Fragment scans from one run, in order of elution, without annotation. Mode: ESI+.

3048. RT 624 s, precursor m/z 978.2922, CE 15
mz	97.045	136.083	191.108	233.182	370.278	419.318	428.047	429.048	471.333	471.360	472.321	472.338	473.347	689.129	766.821	905.665	910.361	978.297
Abund	367	361	436	620	424	399	3806	598	10000	377	734	4438	361	399	302	447	991	5396

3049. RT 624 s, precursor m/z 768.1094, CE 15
mz	99.074	132.067	136.081	243.136	261.145	262.149	263.143	263.927	330.076	340.722	428.044	429.050	502.901	565.191	617.723	734.387	765.145	768.117
Abund	948	632	3616	573	10000	2217	543	533	474	928	2477	840	494	464	692	583	1166	2191

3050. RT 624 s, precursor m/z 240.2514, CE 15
mz	81.091	85.121	96.107	98.981	137.065	160.151	183.194	190.885	198.148	225.177	226.162	240.248
Abund	5620	4868	1097	1371	1646	1782	1509	2742	1302	2673	1509	10000

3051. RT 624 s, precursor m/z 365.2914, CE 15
mz	107.106	122.079	170.126	184.162	216.917	240.251	241.252	243.265	248.256	262.231	270.183	306.250	307.288	308.294	339.719	349.269	365.292
Abund	2330	1470	896	968	1003	3728	502	1827	1003	2222	645	538	7866	1971	609	1649	10000

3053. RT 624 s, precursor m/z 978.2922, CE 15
mz	72.066	136.081	137.086	159.080	184.118	261.142	369.272	428.042	428.054	429.049	471.333	472.332	473.334	569.302	671.977	932.804	971.775	978.292
Abund	406	862	518	762	384	482	1598	1072	671	607	10000	1191	1113	323	362	607	328	4014

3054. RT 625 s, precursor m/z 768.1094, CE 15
mz	130.105	136.085	159.080	244.743	261.145	262.144	262.149	309.760	341.108	358.163	428.049	437.128	508.002	514.883	701.258	727.086	752.782	768.103
Abund	533	1436	960	614	10000	776	2050	388	542	442	2483	451	623	668	569	487	442	2004

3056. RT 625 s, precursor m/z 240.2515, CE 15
mz	52.945	54.039	57.918	59.080	85.935	99.863	103.979	108.004	125.025	152.111	159.928	180.036	186.013	197.247	209.797	211.080	231.976	240.251
Abund	2125	2375	1875	3218	1875	2031	2125	2031	2094	1907	2438	1813	1875	3406	1843	2406	5249	10000

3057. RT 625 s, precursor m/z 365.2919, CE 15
mz	115.874	126.075	127.073	166.917	203.076	227.927	232.250	240.253	262.229	269.058	284.258	307.289	310.091	311.210	322.211	333.887	365.287	365.296
Abund	2800	2343	2228	2856	4058	2800	3828	8345	4385	4172	2571	10000	4514	2400	2229	3030	5815	3616

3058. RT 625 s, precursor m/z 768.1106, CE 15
mz	72.062	99.075	136.081	158.048	261.144	262.143	262.150	263.141	330.082	337.399	410.034	428.043	428.053	490.939	708.897	737.352	758.950	768.105
Abund	531	513	683	540	10000	1473	1493	914	1122	644	931	1439	623	531	626	1114	513	3120

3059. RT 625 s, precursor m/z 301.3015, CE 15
mz	95.105	147.104	182.233	190.106	202.169	213.208	230.210	240.252	240.783	241.251	241.257	244.198	245.166	266.196	286.305	296.236
Abund	1001	734	547	481	200	1975	227	10000	240	1128	1305	387	975	360	347	547

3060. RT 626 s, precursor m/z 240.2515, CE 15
mz	62.063	124.137	166.083	183.195	187.796	202.140	231.880	240.255
Abund	659	2458	355	735	836	710	532	10000

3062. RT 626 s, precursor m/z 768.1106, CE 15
mz	130.105	136.082	160.080	184.119	199.124	213.182	218.143	222.932	252.294	261.146	262.151	335.711	355.017	396.853	419.389	428.049	749.498	768.110
Abund	422	1920	555	765	312	492	648	320	312	10000	569	336	359	445	336	1241	453	2179

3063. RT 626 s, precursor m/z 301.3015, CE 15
mz	105.091	214.132	215.151	240.246	240.253	241.253	285.780
Abund	1599	3621	1936	5576	10000	1642	800

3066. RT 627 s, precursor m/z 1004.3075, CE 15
mz	136.082	159.081	261.147	330.076	365.181	395.283	410.038	428.047	429.270	497.347	498.352	499.342	499.362	508.008	596.322	913.635	1004.304
Abund	677	252	599	261	245	1367	286	1675	211	10000	3894	455	222	338	225	207	4697

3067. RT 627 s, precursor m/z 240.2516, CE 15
mz	123.139	158.119	194.097	228.115	240.254
Abund	7759	1461	1370	2008	10000

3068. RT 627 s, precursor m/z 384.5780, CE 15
mz	92.068	105.019	127.071	136.082	137.080	159.008	167.050	173.118	189.188	244.819	261.145	271.152	292.212	323.801	343.213	349.350	368.297	370.709
Abund	1478	1609	1826	10000	956	1130	1044	1609	1044	1087	1826	1652	1348	956	1130	3914	1891	1870

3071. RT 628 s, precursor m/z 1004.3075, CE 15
mz	136.082	159.079	261.149	330.080	395.286	396.288	410.034	428.044	428.052	429.055	497.348	498.353	499.339	499.348	499.364	1004.308
Abund	983	402	276	364	899	348	330	1259	820	261	10000	3115	392	677	316	4375

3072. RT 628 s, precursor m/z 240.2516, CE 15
mz	134.128	156.020	165.078	180.196	240.253
Abund	2598	5444	2010	3101	10000

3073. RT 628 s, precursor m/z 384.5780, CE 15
mz	94.060	136.083	146.120	187.180	262.274	263.149	298.172	302.864	344.160	361.263	366.262	367.235	367.245
Abund	1284	10000	623	1129	2296	1284	1284	778	934	2179	662	924	1008

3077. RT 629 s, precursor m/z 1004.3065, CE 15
mz	136.082	159.080	261.145	395.284	395.292	396.288	397.288	410.037	428.048	429.046	497.348	498.350	499.353	1004.307
Abund	973	303	373	480	540	257	243	240	2029	252	10000	2834	606	4922

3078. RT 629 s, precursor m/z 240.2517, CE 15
mz	84.090	95.109	133.902	140.094	143.092	144.885	149.923	167.850	200.782	210.020	225.765	237.133	240.254
Abund	1954	2444	4399	2627	1161	977	855	1161	916	1954	3176	916	10000

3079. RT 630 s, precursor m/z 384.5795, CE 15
mz	85.085	93.089	99.074	121.025	121.108	136.082	141.089	150.060	213.180	239.179	244.138	266.232	280.249	334.232	367.246
Abund	1379	606	1775	2338	909	10000	2251	2035	729	995	1039	1212	3853	1385	736

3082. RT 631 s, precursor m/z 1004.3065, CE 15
mz	136.083	159.082	235.840	261.143	330.073	350.040	395.284	395.290	396.286	428.048	429.048	497.348	498.352	499.348	499.359	595.322	1004.306
Abund	779	285	221	447	409	230	337	240	343	2045	501	10000	3433	886	402	242	5596

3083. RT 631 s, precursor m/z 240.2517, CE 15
mz	123.111	123.138	139.977	147.098	159.112	224.137	226.117	240.249
Abund	1037	1238	1372	635	602	602	602	10000

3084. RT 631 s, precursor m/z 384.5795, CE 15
mz	70.045	97.049	121.085	125.088	129.090	130.107	132.123	136.083	157.110	166.104	175.070	177.016	184.117	229.139	244.141	253.121	284.205	310.328
Abund	873	1891	1055	975	945	944	873	10000	1055	800	1273	1018	1127	1127	2654	1418	982	945

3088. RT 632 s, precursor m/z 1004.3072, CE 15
mz	72.065	136.083	261.143	330.076	395.294	410.042	428.049	497.348	497.759	498.338	498.353	499.346	499.359	602.204	1004.310
Abund	285	1544	477	445	247	336	1935	10000	268	894	1931	214	889	381	4709

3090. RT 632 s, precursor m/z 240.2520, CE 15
mz	109.122	142.096	174.849	191.223	208.201	211.142	213.093	216.111	224.941	225.198	240.252
Abund	3984	2932	2406	2256	1128	4587	1203	1428	3760	2482	10000

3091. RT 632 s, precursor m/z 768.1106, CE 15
mz	72.102	88.040	99.076	132.067	136.080	136.084	243.138	261.145	262.151	330.075	341.787	428.050	529.081	568.294	662.995	664.265	761.622	768.106
Abund	503	534	385	619	754	1667	1293	10000	735	568	418	1927	387	464	449	688	611	1482

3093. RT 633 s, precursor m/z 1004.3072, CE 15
mz	136.083	261.146	395.283	428.046	429.055	497.347	498.348	499.341	499.360	764.059	1004.307
Abund	1500	326	876	2429	367	10000	2915	693	586	280	5137

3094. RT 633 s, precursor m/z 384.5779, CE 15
mz	72.064	88.043	97.045	99.077	119.057	136.082	160.080	177.019	184.116	192.065	203.165	209.116	243.137	260.147	265.066	284.282	347.076	366.238
Abund	4375	1346	1154	1154	1635	10000	1010	1875	2739	3220	1394	3174	2163	2452	1490	5435	3125	1250

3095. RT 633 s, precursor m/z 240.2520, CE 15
mz	84.064	113.113	121.120	136.081	168.078	170.114	184.133	201.097	240.253
Abund	1548	2751	860	917	2236	1433	917	2236	10000

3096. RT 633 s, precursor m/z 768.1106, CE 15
mz	132.068	136.082	159.080	161.079	243.137	261.146	262.146	359.116	389.963	428.041	428.052	429.055	508.004	559.503	662.496	751.522	768.107	768.117
Abund	637	1473	334	583	1100	10000	1138	301	1094	1041	1266	613	493	307	787	373	1875	685

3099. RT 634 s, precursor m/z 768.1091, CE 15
mz	124.097	136.083	159.080	261.146	262.145	262.155	336.364	341.110	406.298	409.717	428.046	458.675	473.578	582.841	658.170	660.531	768.105	768.118
Abund	493	2307	668	10000	933	698	493	580	508	972	1721	660	472	646	646	515	2761	858

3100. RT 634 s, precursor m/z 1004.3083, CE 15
mz	136.082	261.146	341.109	395.281	396.288	428.047	429.048	473.193	497.346	497.958	498.350	499.344	499.361	500.358	536.312	575.537	594.361	1004.306
Abund	1969	1064	288	401	541	3469	695	592	10000	292	4082	792	1427	371	312	391	347	7065

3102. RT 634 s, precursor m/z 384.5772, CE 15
mz	83.069	88.043	99.001	130.069	136.083	143.111	149.023	159.078	174.923	178.020	204.099	216.134	254.268	282.259	312.269	342.171	350.272	368.294
Abund	978	473	1230	915	10000	947	974	1199	1483	851	631	1199	1451	1167	568	631	1167	631

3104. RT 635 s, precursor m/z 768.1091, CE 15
mz	103.098	132.067	136.081	143.109	166.107	175.076	184.120	243.136	261.145	262.153	312.066	335.212	425.751	428.041	428.048	720.028	751.119	768.113
Abund	346	515	2421	523	354	611	378	699	10000	1769	547	539	378	724	2058	386	354	3281

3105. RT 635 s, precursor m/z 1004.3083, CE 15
mz	99.076	136.081	159.080	221.112	261.140	261.149	395.284	396.288	428.048	497.347	498.352	499.334	499.362	596.319	683.686	724.392	1002.290	1004.304
Abund	423	540	540	540	258	398	572	532	2544	10000	1949	797	763	341	277	352	318	5737

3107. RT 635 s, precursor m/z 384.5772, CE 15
mz	83.067	97.047	102.055	113.080	136.082	157.105	218.275	225.227	226.106	254.165	296.354	305.062	310.779	312.069	324.110	329.168	344.265	368.333
Abund	1164	1046	1587	1058	10000	1058	1534	900	2010	2910	2169	1641	1376	1111	2328	1958	1270	1958

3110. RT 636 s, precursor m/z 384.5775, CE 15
mz	93.933	105.065	114.057	124.094	125.004	136.082	147.052	147.079	161.060	179.125	185.906	187.169	199.168	250.206	282.260	290.175	317.723	367.241
Abund	3035	1830	1250	2009	2903	10000	1517	1473	1517	2769	1379	1428	5132	2142	2903	2455	1830	1250

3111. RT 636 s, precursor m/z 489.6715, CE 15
mz	114.059	115.071	132.070	136.084	142.108	218.116	261.142	261.151	262.149	268.986	273.025	299.922	375.293	410.040	414.409	416.428	423.778	428.047
Abund	1418	2399	5811	7798	1456	3174	10000	8071	1959	1554	1453	2026	1892	1587	1384	1418	2566	1925

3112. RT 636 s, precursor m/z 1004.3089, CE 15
mz	136.082	142.109	261.145	395.284	395.291	410.040	428.046	429.057	443.189	497.346	498.352	499.360	836.049	869.036	957.139	964.402	973.904	1004.306
Abund	1078	446	1178	995	371	628	1908	314	261	10000	3979	1404	360	305	264	312	278	4849

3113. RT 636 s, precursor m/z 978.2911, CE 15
mz	136.083	159.081	211.226	261.148	330.077	348.002	369.274	410.039	428.044	428.054	471.335	472.333	472.347	473.328	473.343	570.089	814.528	978.293
Abund	1274	629	288	324	423	306	912	473	1461	1060	10000	1692	366	498	549	356	297	3931

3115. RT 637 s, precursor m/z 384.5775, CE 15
mz	72.064	88.041	115.135	119.058	132.068	136.080	170.183	179.023	225.179	228.803	266.228	283.263	312.277	330.203	337.305	348.214	352.169	367.238
Abund	5820	5820	5522	5073	6118	10000	8208	3879	6416	5674	4031	4329	4180	7759	3879	4329	5225	3879

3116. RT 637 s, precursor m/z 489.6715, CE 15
mz	96.101	114.057	130.053	136.083	137.087	159.078	192.066	196.105	217.761	261.145	262.149	263.142	329.144	330.072	341.110	389.253	429.040	471.315
Abund	1071	1835	1591	10000	3120	2111	1071	2294	1713	5078	3271	1530	1071	1132	1193	1162	1071	1476

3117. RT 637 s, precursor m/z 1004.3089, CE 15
mz	136.082	159.081	236.264	261.149	342.075	395.286	428.049	428.900	497.348	498.348	499.344	499.359	500.362	571.489	582.995	587.940	856.201	1004.304
Abund	1865	1020	614	466	406	630	2581	471	10000	3669	1003	1737	597	521	406	663	395	7158

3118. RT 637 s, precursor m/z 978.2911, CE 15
mz	136.083	159.079	184.114	211.225	272.239	331.079	351.259	369.267	428.046	453.324	471.333	472.030	472.336	473.329	473.340	551.297	936.641	978.293
Abund	1189	316	497	236	232	248	272	573	2654	292	10000	248	1936	399	497	285	292	3501

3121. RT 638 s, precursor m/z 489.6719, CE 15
mz	71.106	136.082	165.091	205.002	230.166	261.144	263.142	312.065	313.071	315.000	341.774	369.691	372.806	373.840	385.376	404.198	416.096	428.045
Abund	2084	8154	1768	2720	2130	10000	3398	3850	2084	2491	2039	2764	5166	1858	2673	2266	3035	6797

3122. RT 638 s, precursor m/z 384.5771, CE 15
mz	89.042	114.058	119.058	121.083	134.832	136.081	137.086	150.928	157.055	158.932	159.130	187.132	193.027	216.132	219.230	220.765	261.143	273.011
Abund	3076	3076	7598	4905	10000	3845	4807	6826	3943	3174	2886	3174	5098	5576	6826	3076	6348	9136

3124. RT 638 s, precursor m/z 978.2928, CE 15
mz	136.084	136.089	159.079	261.146	369.270	428.049	429.048	471.335	472.337	473.334	569.307	626.592	639.045	888.082	963.558	978.291
Abund	844	246	583	375	535	1288	368	10000	3643	1031	420	337	254	264	205	4158

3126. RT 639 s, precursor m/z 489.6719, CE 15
mz	78.057	85.120	88.041	136.083	137.090	243.136	261.118	261.143	261.149	262.150	263.143	312.065	315.227	330.073	351.285	428.046	454.342	473.319
Abund	1176	836	2274	10000	1202	1882	1124	6113	8901	2128	1072	1085	915	1411	967	1202	1124	1150

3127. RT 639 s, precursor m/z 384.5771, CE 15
mz	53.946	97.051	119.054	131.081	136.083	136.089	137.086	138.090	159.137	192.064	241.988	254.271	261.144	261.155	282.267	368.330	369.191
Abund	3093	6748	5049	7593	10000	3328	2812	6045	6470	2812	3374	5625	2109	6611	4780	8296	8579

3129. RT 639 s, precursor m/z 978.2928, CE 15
mz	99.075	136.083	159.083	211.226	330.075	369.272	428.046	429.045	429.053	443.324	471.333	472.334	473.336	566.216	569.303	686.821	948.682	978.291
Abund	237	1957	375	230	302	605	3391	450	587	253	10000	3599	897	237	388	226	494	5718

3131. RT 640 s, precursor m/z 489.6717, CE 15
mz	122.122	136.083	137.087	142.016	172.793	174.851	182.235	261.147	265.953	285.769	315.127	337.102	355.284	374.863	398.875	428.433	435.696	445.425
Abund	2507	2283	2542	3892	2668	3892	4243	10000	4404	2798	2605	2700	2573	3247	2379	2766	5371	2927

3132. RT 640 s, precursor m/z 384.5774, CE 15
mz	88.041	116.130	136.081	136.086	136.944	137.086	169.084	171.924	186.136	243.136	257.286	261.144	311.336	323.374	328.940	354.739	367.857	368.244
Abund	9463	3838	10000	4548	8032	3660	4285	3750	4373	6694	4731	4016	5444	4106	7319	3928	3838	5356

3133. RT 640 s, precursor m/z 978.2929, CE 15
mz	136.082	159.074	159.080	261.147	369.271	370.273	410.031	428.048	471.283	471.331	471.340	472.335	473.337	876.218	892.287	933.006	966.122	978.292
Abund	1617	339	547	706	408	448	312	2225	354	10000	4070	5430	594	413	531	316	392	4893

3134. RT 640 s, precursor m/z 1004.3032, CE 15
mz	136.080	159.078	261.143	294.913	330.077	395.278	395.292	410.039	428.046	434.212	497.346	498.340	498.353	499.350	499.365	683.185	989.707	1004.307
Abund	884	387	461	304	379	320	495	580	3765	387	10000	1042	1548	982	1041	325	295	7222

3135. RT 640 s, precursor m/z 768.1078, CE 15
mz	88.044	136.082	159.080	184.123	232.163	244.140	261.146	262.145	262.153	263.143	263.148	342.112	419.186	428.045	568.707	634.070	697.546	768.109
Abund	356	1664	1337	735	401	668	10000	1290	1517	721	577	327	356	3772	497	534	408	1588

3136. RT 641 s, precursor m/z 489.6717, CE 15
mz	88.041	113.079	114.057	115.059	136.083	142.106	159.077	192.056	243.137	261.144	262.150	264.081	311.301	370.202	373.121	404.905	433.251	472.338
Abund	1654	654	1072	1272	7471	673	836	1036	1181	10000	1454	1145	945	727	673	1054	909	854

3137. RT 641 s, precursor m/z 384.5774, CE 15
mz	73.045	98.020	116.048	134.127	136.083	136.939	137.083	159.080	172.104	193.216	243.138	261.150	282.258	311.219	317.287	327.327	346.051	359.366
Abund	1147	2294	1095	1772	10000	1147	1147	1147	3806	1407	1511	2085	3650	2085	1251	1147	2294	1460

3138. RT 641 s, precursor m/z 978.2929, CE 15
mz	136.083	159.078	261.146	369.274	370.278	428.046	429.037	471.333	472.338	473.332	473.348	533.494	642.956	796.657	918.421	921.805	960.888	978.291
Abund	779	234	603	527	266	1582	404	10000	2764	605	325	287	318	259	336	475	363	4707

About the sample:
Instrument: Waters SYNAPT G2-S
